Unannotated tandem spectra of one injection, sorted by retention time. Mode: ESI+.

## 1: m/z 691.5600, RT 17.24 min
m/z: 183.9963,184.9976,185.9735,672.5239,673.4885
Abundance: 1.00,0.33,0.12,0.04,0.11

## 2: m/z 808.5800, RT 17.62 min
m/z: 183.9998,185.0093,748.4479,749.4696
Abundance: 1.00,0.18,0.12,0.03

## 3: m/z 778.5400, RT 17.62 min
m/z: 146.9821,184.0737,573.4886,595.4709,719.4630,778.5371
Abundance: 0.52,0.04,0.29,1.00,0.61,0.36

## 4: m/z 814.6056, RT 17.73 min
m/z: 94.9751,131.1251,184.0734,284.0935,378.2363,398.4685,403.1852,502.3301,503.3322,504.3394,526.3262,621.4425
Abundance: 0.05,0.05,1.00,0.06,0.06,0.05,0.05,0.43,0.19,0.07,0.07,0.05

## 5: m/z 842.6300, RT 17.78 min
m/z: 458.3240,464.3034,478.4459,502.4297,574.4892,588.4128,600.4017,629.4341,630.6580,658.6253,659.6476,700.0184,721.7244,745.4100,756.6208,757.6138,771.5001,779.4494,782.5868,783.5610,784.5712,785.3770,804.5687,805.6119,806.5873,824.5828,825.6111,828.7063
Abundance: 0.05,0.05,0.07,0.13,0.04,0.07,0.22,0.22,0.07,0.05,0.05,0.04,0.05,0.09,0.13,0.10,0.04,0.04,0.09,0.23,0.45,0.05,1.00,0.19,0.11,0.11,0.10,0.06

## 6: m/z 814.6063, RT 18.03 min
m/z: 125.0000,184.0735,629.5490,796.5750
Abundance: 0.05,1.00,0.06,0.04

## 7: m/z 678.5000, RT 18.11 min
m/z: 95.0852,109.1011,184.0737,209.1894,210.1923,535.4726,536.4748,537.4786
Abundance: 0.04,0.05,0.18,0.05,0.03,0.12,0.11,1.00

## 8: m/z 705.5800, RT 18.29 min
m/z: 184.0734,185.0770,186.0778
Abundance: 1.00,0.24,0.10

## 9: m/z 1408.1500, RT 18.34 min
m/z: 685.5314,686.5251,702.8793,703.5428,704.4824,705.4783,717.4438,718.5355,886.5258,887.5447,888.5046
Abundance: 0.03,0.04,0.05,0.90,1.00,0.20,0.04,0.04,0.52,0.70,0.14

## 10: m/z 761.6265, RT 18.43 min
m/z: 183.9347,462.8380,478.2688,479.3782,502.2691,504.3290,520.4778,523.2435,526.3138,578.3558,580.3229,599.4943,600.5824,610.1173,621.6680,622.5877,634.0551,635.3247,637.4572,702.4698,703.4436,719.4916,731.5388,732.6214,742.6353,743.5834,744.5002,746.4422
Abundance: 1.00,0.12,0.14,0.05,0.09,0.15,0.09,0.11,0.11,0.20,0.05,0.30,0.06,0.25,0.35,0.22,0.29,0.12,0.06,0.30,0.43,0.09,0.08,0.28,0.05,0.65,0.23,0.11

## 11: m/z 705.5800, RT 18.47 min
m/z: 124.9998,184.0734,185.0770,186.0777
Abundance: 0.04,1.00,0.26,0.11

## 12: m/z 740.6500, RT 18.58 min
m/z: 183.9403,184.9455,186.0403,599.4505,710.7068,722.5655
Abundance: 1.00,0.24,0.10,0.06,0.21,0.15

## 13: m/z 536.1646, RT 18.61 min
m/z: 147.0659,149.0451,167.0557,221.0848,223.0640,225.0436,239.0953,281.0516,299.0622,326.9662,341.0183,344.9771,355.0710,359.0294,415.0374
Abundance: 0.15,0.58,0.08,0.16,0.12,0.05,0.05,1.00,0.76,0.16,0.16,0.23,0.05,0.12,0.37

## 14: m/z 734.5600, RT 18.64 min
m/z: 183.9788,184.9855,185.9972
Abundance: 1.00,0.25,0.12

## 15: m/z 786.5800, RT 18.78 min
m/z: 124.9999,184.0736,185.0771,186.0779,187.0815
Abundance: 0.05,1.00,0.40,0.40,0.08

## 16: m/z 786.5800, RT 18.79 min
m/z: 184.0115,185.0206,186.0227,187.0990,645.4330,743.4054
Abundance: 1.00,0.44,0.37,0.05,0.10,0.09

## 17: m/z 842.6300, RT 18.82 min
m/z: 783.5837,784.5654,804.5077,805.4807
Abundance: 0.19,1.00,0.43,0.15

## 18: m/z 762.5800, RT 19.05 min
m/z: 184.0008,185.0287,186.0267,187.0049
Abundance: 1.00,0.54,0.53,0.12

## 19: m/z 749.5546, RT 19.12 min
m/z: 159.1960,183.9960,240.2280,309.2756,359.2556,360.1852,362.3661,386.2115,388.1915,390.1201,391.2877,392.0383,440.0677,461.2239,483.2132,502.3287,503.3854,504.3874,561.3732,608.6078,623.5435,624.5170,625.6176,731.5817
Abundance: 0.06,0.33,0.12,0.03,0.16,0.22,0.11,0.03,0.25,1.00,0.68,0.03,0.06,0.06,0.06,0.15,0.08,0.05,0.07,0.17,0.04,0.03,0.26,0.29

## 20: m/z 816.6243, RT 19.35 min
m/z: 184.0178,502.4012,504.3761,505.4143,506.2740,550.3334,674.8851,675.7484,687.8369,757.5630,758.5366
Abundance: 1.00,0.04,0.08,0.05,0.06,0.15,0.13,0.09,0.03,0.05,0.30

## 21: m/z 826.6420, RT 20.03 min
m/z: 184.0874,343.2299,446.1266,449.3447,462.3287,463.7884,464.4604,527.2791,528.2150,603.5994,637.3582,643.4551,685.9229,712.6054,764.9926,767.3344,768.5075,780.3763,791.7103,794.5701,796.7438,807.6915,808.5856
Abundance: 0.17,0.11,0.03,0.03,0.14,0.05,0.15,0.05,0.03,0.12,0.05,0.06,0.06,0.05,0.09,0.85,1.00,0.03,0.06,0.13,0.09,0.16,0.21

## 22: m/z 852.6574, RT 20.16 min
m/z: 183.8824,334.3694,343.3521,415.2181,431.4034,464.3952,490.5411,527.3589,624.5752,689.6677,768.0947,783.6019,790.7515,793.5248,794.5618,832.6822,833.7538,834.7543
Abundance: 0.07,0.08,0.05,0.03,0.07,0.04,0.03,0.04,0.03,0.03,0.05,0.03,0.07,0.40,1.00,0.10,0.04,0.09

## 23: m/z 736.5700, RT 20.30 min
m/z: 184.0230,185.0409,186.0103
Abundance: 1.00,0.23,0.10

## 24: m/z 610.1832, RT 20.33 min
m/z: 147.0659,149.0451,221.0848,239.0955,266.9994,281.0517,285.0102,299.0624,344.9775,355.0707,400.9851,415.0375,418.9963
Abundance: 0.04,0.15,0.30,0.10,0.09,0.19,0.22,0.14,0.03,1.00,0.15,0.10,0.05

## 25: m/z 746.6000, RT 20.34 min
m/z: 184.0071,185.0055,186.0211,605.5376,703.4100
Abundance: 1.00,0.24,0.08,0.05,0.23

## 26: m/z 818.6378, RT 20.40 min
m/z: 184.0415,552.3499,654.2468,758.8487,759.5979,760.5579
Abundance: 0.33,0.04,0.03,0.09,0.33,1.00

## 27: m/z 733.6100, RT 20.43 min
m/z: 184.0735,185.0771,186.0778
Abundance: 1.00,0.25,0.11

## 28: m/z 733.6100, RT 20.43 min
m/z: 184.0303,185.0541,186.0606,715.6469
Abundance: 1.00,0.31,0.12,0.16

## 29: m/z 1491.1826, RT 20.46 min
m/z: 731.5334,745.6356,760.5239,774.5833,943.5425
Abundance: 0.56,0.04,0.86,0.09,1.00

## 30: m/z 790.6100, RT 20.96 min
m/z: 124.9999,184.0735,185.0770,186.0778,187.0813
Abundance: 0.04,1.00,0.41,0.39,0.08

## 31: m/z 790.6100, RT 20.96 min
m/z: 183.9839,184.9597,185.9783,187.0016
Abundance: 1.00,0.44,0.44,0.07

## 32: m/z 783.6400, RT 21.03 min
m/z: 183.9608,184.9740,600.4693,724.5129,765.5731
Abundance: 1.00,0.08,0.05,0.14,0.28

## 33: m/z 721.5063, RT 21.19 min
m/z: 184.1041,185.0042,186.1302,384.4661,435.5262,480.3871,481.1159,481.7484,575.6544,580.7189,596.5765,597.6648,623.4539,703.3182,704.8062,719.6694
Abundance: 1.00,0.17,0.21,0.03,0.04,0.07,0.03,0.06,0.03,0.10,0.10,0.14,0.03,0.04,0.06,0.03

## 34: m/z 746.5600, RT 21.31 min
m/z: 184.0157,184.9855,603.5128,604.6451,605.5319,728.5837
Abundance: 0.62,0.09,0.08,0.19,1.00,0.07

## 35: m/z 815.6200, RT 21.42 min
m/z: 124.9998,184.0735,185.0770,186.0777
Abundance: 0.04,1.00,0.32,0.22

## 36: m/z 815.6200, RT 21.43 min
m/z: 184.0362,185.0207,186.0394,187.0138
Abundance: 1.00,0.34,0.28,0.03

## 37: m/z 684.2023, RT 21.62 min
m/z: 147.0657,149.0450,167.0554,207.0323,221.0846,223.0639,225.0431,239.0953,266.9990,281.0514,285.0099,299.0618,341.0178,355.0703,359.0288,400.9848,415.0376,418.9959,429.0888,475.0036
Abundance: 0.08,0.31,0.04,0.10,0.47,0.07,0.29,0.14,0.08,0.17,0.19,0.15,1.00,0.71,0.75,0.16,0.03,0.06,0.43,0.08

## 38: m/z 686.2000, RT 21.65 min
m/z: 147.0661,149.0451,207.0322,221.0845,222.0841,223.0796,225.0435,227.0396,239.0945,266.9996,281.0506,283.0491,285.0093,299.0632,341.0178,342.0182,343.0154,355.0699,356.0701,357.0676,359.0288,360.0299,361.0259,400.9814,402.9828,429.0896,430.0902,431.0867
Abundance: 0.16,0.60,0.13,0.71,0.19,0.22,0.43,0.12,0.19,0.17,0.17,0.12,0.18,0.19,0.89,0.46,1.00,0.59,0.33,0.66,0.69,0.38,0.85,0.11,0.20,0.21,0.20,0.56

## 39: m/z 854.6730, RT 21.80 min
m/z: 184.1210,489.3323,490.3824,492.3780,586.0797,589.5225,671.6486,677.2116,711.9572,733.6683,740.4576,768.4701,769.6330,776.6299,791.4811,793.7803,794.6146,795.5742,796.6920,815.5492,818.6219,819.7051,820.6163,824.9044,825.6922,835.7366,836.6565,837.5829
Abundance: 0.18,0.09,0.27,0.27,0.09,0.11,0.25,0.12,0.11,0.09,0.09,0.10,0.77,0.11,0.34,0.14,0.35,0.85,1.00,0.08,0.12,0.11,0.12,0.18,0.15,0.16,0.36,0.50

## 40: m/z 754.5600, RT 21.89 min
m/z: 361.2774,362.2919,363.2766,392.3005,393.3026,394.2891,613.6348,735.5688,736.5504
Abundance: 0.18,0.27,0.17,0.71,1.00,0.58,0.04,0.04,0.27

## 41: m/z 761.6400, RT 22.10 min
m/z: 184.0319,185.0372,186.1348,743.6389
Abundance: 1.00,0.29,0.10,0.22

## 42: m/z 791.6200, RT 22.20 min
m/z: 125.0000,184.0736,185.0772,186.0779
Abundance: 0.04,1.00,0.29,0.19

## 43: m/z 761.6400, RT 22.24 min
m/z: 184.0813,185.0546,186.0486,742.4627,743.6109
Abundance: 1.00,0.28,0.09,0.04,0.15

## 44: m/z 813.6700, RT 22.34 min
m/z: 184.0058,185.0290,186.0148,794.6782,795.6379
Abundance: 1.00,0.22,0.09,0.05,0.22

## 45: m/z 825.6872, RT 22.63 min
m/z: 183.9927,184.9876,765.5375,766.5142,795.3998,796.2234,807.5941
Abundance: 1.00,0.04,0.08,0.12,0.10,0.07,0.17

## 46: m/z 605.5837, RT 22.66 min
m/z: 299.2300,300.3336,345.3062,346.2987,569.6175,570.5114,587.6907,588.5178
Abundance: 0.83,0.04,0.05,0.81,0.07,0.98,0.08,1.00

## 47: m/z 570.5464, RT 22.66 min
m/z: 121.0581,123.1457,125.1137,135.0107,137.0241,149.0870,163.1715,172.1476,207.1973,225.1628,254.2853,271.3412,272.2881,299.2544,327.3014,328.3326,496.5284
Abundance: 0.05,0.06,0.04,0.12,0.07,0.09,0.03,0.03,0.04,0.52,0.29,0.11,1.00,0.42,0.04,0.16,0.08

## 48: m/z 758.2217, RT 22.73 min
m/z: 147.0658,149.0450,167.0556,184.0735,207.0326,221.0846,225.0432,239.0954,266.9991,281.0514,285.0100,299.0620,326.9660,341.0180,344.9770,355.0705,359.0290,400.9864,415.0371,429.0888,475.0043
Abundance: 0.10,0.36,0.04,1.00,0.05,0.29,0.16,0.09,0.03,0.57,0.08,0.45,0.07,0.40,0.09,0.30,0.32,0.03,0.35,0.11,0.04

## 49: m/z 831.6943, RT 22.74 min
m/z: 184.0038,385.2993,386.3176,446.2895,447.3202,575.4781,690.4335,772.4099,801.8076,802.6073,813.6258
Abundance: 1.00,0.06,0.06,0.31,0.32,0.04,0.03,0.07,0.08,0.03,0.56

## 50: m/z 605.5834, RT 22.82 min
m/z: 264.1726,265.2921,299.2050,345.3039,346.2788,569.3889,570.5147,586.7072,587.6400,588.5083
Abundance: 0.12,0.09,0.72,0.06,0.80,0.06,1.00,0.08,0.31,0.99

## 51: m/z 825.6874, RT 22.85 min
m/z: 184.0264,765.5948,766.5367,795.4216,796.3629,807.6435
Abundance: 1.00,0.07,0.22,0.04,0.08,0.21

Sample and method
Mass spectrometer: LTQ Velos ETD
Method: LC-MS/MS lipidomics, positive mode
Run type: pooled QC
Title: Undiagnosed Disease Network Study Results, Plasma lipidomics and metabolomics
